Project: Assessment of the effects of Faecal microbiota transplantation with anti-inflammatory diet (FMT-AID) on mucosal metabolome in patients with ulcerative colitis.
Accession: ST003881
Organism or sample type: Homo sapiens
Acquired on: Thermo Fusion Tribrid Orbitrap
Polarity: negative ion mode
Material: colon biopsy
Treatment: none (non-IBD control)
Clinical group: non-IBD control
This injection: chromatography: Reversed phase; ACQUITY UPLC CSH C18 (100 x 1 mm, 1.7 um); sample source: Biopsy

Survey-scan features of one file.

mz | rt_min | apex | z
257.919 | 11.97 | 1.0e4 | -
180.862 | 12.00 | 9.0e4 | -
178.865 | 12.00 | 8.5e4 | -
136.872 | 12.00 | 8.1e4 | -
154.933 | 12.00 | 7.7e4 | -
134.875 | 12.00 | 6.0e4 | -
200.920 | 12.00 | 5.7e4 | -
266.910 | 12.00 | 5.5e4 | -
156.930 | 12.00 | 4.9e4 | -
202.918 | 12.00 | 4.1e4 | -
328.904 | 12.00 | 3.9e4 | -
158.928 | 12.00 | 3.6e4 | -
110.943 | 12.00 | 3.6e4 | -
268.907 | 12.00 | 3.1e4 | -
182.859 | 12.00 | 3.1e4 | -
138.869 | 12.00 | 3.1e4 | -
146.901 | 12.00 | 3.0e4 | -
182.861 | 12.00 | 2.5e4 | -
256.881 | 12.00 | 2.5e4 | -
334.898 | 12.00 | 2.5e4 | -
396.891 | 12.00 | 2.4e4 | -
258.878 | 12.00 | 2.2e4 | -
402.885 | 12.00 | 2.1e4 | -
184.858 | 12.00 | 2.0e4 | -
458.862 | 12.00 | 1.9e4 | -
192.890 | 12.00 | 1.6e4 | -
148.900 | 12.00 | 1.2e4 | -
414.890 | 12.00 | 1.2e4 | -
196.922 | 12.00 | 1.2e4 | -
218.972 | 12.00 | 1.2e4 | -
332.877 | 12.00 | 1.0e4 | -
361.112 | 12.00 | 9.2e3 | -
230.997 | 12.00 | 8.2e3 | -
168.836 | 12.03 | 8.9e4 | -
172.830 | 12.03 | 7.0e4 | -
260.902 | 12.03 | 3.9e4 | -
174.827 | 12.03 | 1.7e4 | -
182.900 | 12.03 | 1.5e4 | -
155.002 | 12.03 | 1.5e4 | -
156.996 | 12.03 | 1.5e4 | -
83.931 | 12.03 | 1.0e4 | -
440.889 | 12.06 | 6.2e4 | -
198.932 | 12.06 | 5.1e4 | -
166.994 | 12.06 | 3.4e4 | -
224.062 | 12.06 | 3.2e4 | -
174.829 | 12.06 | 3.0e4 | -
172.832 | 12.06 | 2.7e4 | -
287.612 | 12.06 | 2.4e4 | -
204.957 | 12.06 | 2.1e4 | -
216.977 | 12.06 | 1.4e4 | -
246.937 | 12.06 | 1.3e4 | -
126.979 | 12.06 | 1.2e4 | -
176.826 | 12.06 | 1.1e4 | -
244.972 | 12.09 | 5.1e4 | -
238.078 | 12.09 | 2.8e4 | -
91.013 | 12.09 | 2.7e4 | -
112.051 | 12.09 | 2.5e4 | -
328.890 | 12.09 | 2.0e4 | -
136.894 | 12.09 | 1.6e4 | -
130.961 | 12.09 | 1.6e4 | -
316.135 | 12.09 | 1.6e4 | -
100.945 | 12.09 | 1.6e4 | -
115.934 | 12.09 | 1.5e4 | -
248.073 | 12.09 | 1.3e4 | -
115.924 | 12.09 | 1.2e4 | -
362.873 | 12.09 | 1.2e4 | -
100.922 | 12.09 | 1.1e4 | -
115.907 | 12.09 | 1.1e4 | -
570.847 | 12.09 | 1.1e4 | -
154.974 | 12.12 | 6.0e4 | -
231.052 | 12.12 | 5.5e4 | -
315.127 | 12.12 | 3.0e4 | 2
294.954 | 12.12 | 2.0e4 | -
115.923 | 12.12 | 2.0e4 | -
234.912 | 12.12 | 1.8e4 | -
240.075 | 12.12 | 1.7e4 | -
233.067 | 12.12 | 1.7e4 | -
245.565 | 12.12 | 1.6e4 | -
311.935 | 12.12 | 1.3e4 | -
254.073 | 12.12 | 1.2e4 | -
236.026 | 12.12 | 1.2e4 | -
327.921 | 12.12 | 1.1e4 | -
295.609 | 12.12 | 1.1e4 | -
318.875 | 12.12 | 1.1e4 | -
396.877 | 12.12 | 1.0e4 | -
250.888 | 12.12 | 9.7e3 | -
395.909 | 12.12 | 9.2e3 | -
243.033 | 12.12 | 8.0e3 | -
246.075 | 12.15 | 6.7e4 | 2
446.906 | 12.15 | 5.3e4 | -
270.971 | 12.15 | 2.9e4 | -
259.934 | 12.15 | 2.0e4 | -
262.070 | 12.15 | 1.6e4 | -
323.125 | 12.15 | 1.6e4 | -
452.923 | 12.15 | 1.5e4 | -
266.053 | 12.15 | 1.5e4 | -
526.849 | 12.15 | 1.1e4 | -
239.085 | 12.15 | 1.1e4 | -
370.887 | 12.15 | 1.0e4 | -
200.859 | 12.15 | 1.0e4 | -
247.065 | 12.15 | 1.0e4 | -
203.995 | 12.15 | 9.5e3 | -
246.063 | 12.15 | 9.2e3 | -
181.977 | 12.15 | 8.7e3 | -
140.986 | 12.18 | 1.0e5 | -
267.044 | 12.18 | 5.0e4 | 2
266.036 | 12.18 | 4.5e4 | -
508.877 | 12.18 | 3.8e4 | -
185.038 | 12.18 | 3.7e4 | -
368.890 | 12.18 | 3.4e4 | -
233.057 | 12.18 | 3.0e4 | -
384.936 | 12.18 | 3.0e4 | -
576.864 | 12.18 | 2.0e4 | -
266.919 | 12.18 | 1.2e4 | -
504.865 | 12.18 | 1.1e4 | -
582.881 | 12.18 | 1.1e4 | -
164.072 | 12.18 | 9.9e3 | -
253.083 | 12.18 | 8.1e3 | -
232.915 | 12.21 | 5.5e4 | -
266.018 | 12.21 | 2.2e4 | -
284.878 | 12.21 | 1.9e4 | -
320.953 | 12.21 | 1.5e4 | -
231.553 | 12.21 | 1.4e4 | -
222.948 | 12.21 | 1.2e4 | -
102.019 | 12.21 | 1.0e4 | -
334.907 | 12.21 | 1.0e4 | -
164.998 | 12.21 | 9.5e3 | -
308.916 | 12.21 | 9.1e3 | -
498.847 | 12.21 | 9.1e3 | -
241.012 | 12.21 | 8.2e3 | -
114.056 | 12.21 | 8.0e3 | -
249.964 | 12.21 | 6.8e3 | -
192.993 | 12.24 | 4.7e4 | -
238.932 | 12.24 | 4.0e4 | -
91.013 | 12.24 | 3.4e4 | -
228.960 | 12.24 | 3.2e4 | -
514.893 | 12.24 | 2.9e4 | -
258.021 | 12.24 | 1.9e4 | -
280.938 | 12.24 | 1.7e4 | -
302.899 | 12.24 | 1.4e4 | -
314.055 | 12.24 | 1.1e4 | -
243.890 | 12.24 | 1.0e4 | -
171.043 | 12.24 | 8.2e3 | -
342.060 | 12.24 | 7.6e3 | -
282.937 | 12.24 | 6.7e3 | -
242.976 | 12.27 | 2.9e4 | -
306.919 | 12.27 | 2.6e4 | -
185.911 | 12.27 | 2.5e4 | -
294.885 | 12.27 | 1.7e4 | -
430.860 | 12.27 | 1.4e4 | -
374.907 | 12.27 | 1.4e4 | -
216.922 | 12.27 | 9.9e3 | -
442.894 | 12.27 | 9.2e3 | -
349.907 | 12.27 | 8.7e3 | -
290.874 | 12.27 | 8.5e3 | -
644.852 | 12.27 | 8.2e3 | -
215.922 | 12.30 | 8.7e4 | -
104.954 | 12.30 | 6.0e4 | -
300.902 | 12.30 | 4.0e4 | -
150.983 | 12.30 | 2.0e4 | -
306.938 | 12.30 | 1.8e4 | -
188.903 | 12.30 | 1.7e4 | -
253.919 | 12.30 | 1.4e4 | -
202.961 | 12.30 | 1.3e4 | -
100.935 | 12.30 | 1.2e4 | -
174.960 | 12.30 | 1.2e4 | -
201.906 | 12.30 | 1.1e4 | -
266.538 | 12.30 | 1.1e4 | -
195.953 | 12.30 | 9.8e3 | -
166.998 | 12.30 | 8.3e3 | -
207.968 | 12.33 | 2.1e4 | -
136.863 | 12.33 | 1.5e4 | -
170.944 | 12.33 | 1.5e4 | -
184.950 | 12.33 | 9.1e3 | -
436.877 | 12.36 | 1.7e4 | -
110.985 | 12.36 | 8.8e3 | -
124.894 | 12.36 | 8.4e3 | -
322.114 | 12.39 | 2.4e4 | -
121.944 | 12.39 | 2.3e4 | -
226.996 | 12.39 | 1.3e4 | -
323.029 | 12.39 | 1.3e4 | -
178.963 | 12.39 | 9.1e3 | -
339.878 | 12.39 | 9.0e3 | -
89.015 | 12.39 | 8.3e3 | -
216.854 | 12.39 | 7.7e3 | -
254.991 | 12.39 | 7.2e3 | -
421.254 | 12.39 | 6.2e3 | -
174.887 | 12.42 | 2.1e4 | -
329.849 | 12.42 | 1.0e4 | -
174.926 | 12.42 | 9.3e3 | -
222.886 | 12.42 | 6.6e3 | -
213.915 | 12.45 | 1.8e4 | -
222.950 | 12.45 | 1.7e4 | -
221.010 | 12.45 | 1.4e4 | -
351.905 | 12.45 | 1.1e4 | -
213.880 | 12.45 | 9.3e3 | -
172.868 | 12.45 | 9.2e3 | -
94.981 | 12.45 | 7.9e3 | -
182.046 | 12.45 | 7.2e3 | -
119.947 | 12.48 | 7.8e4 | -
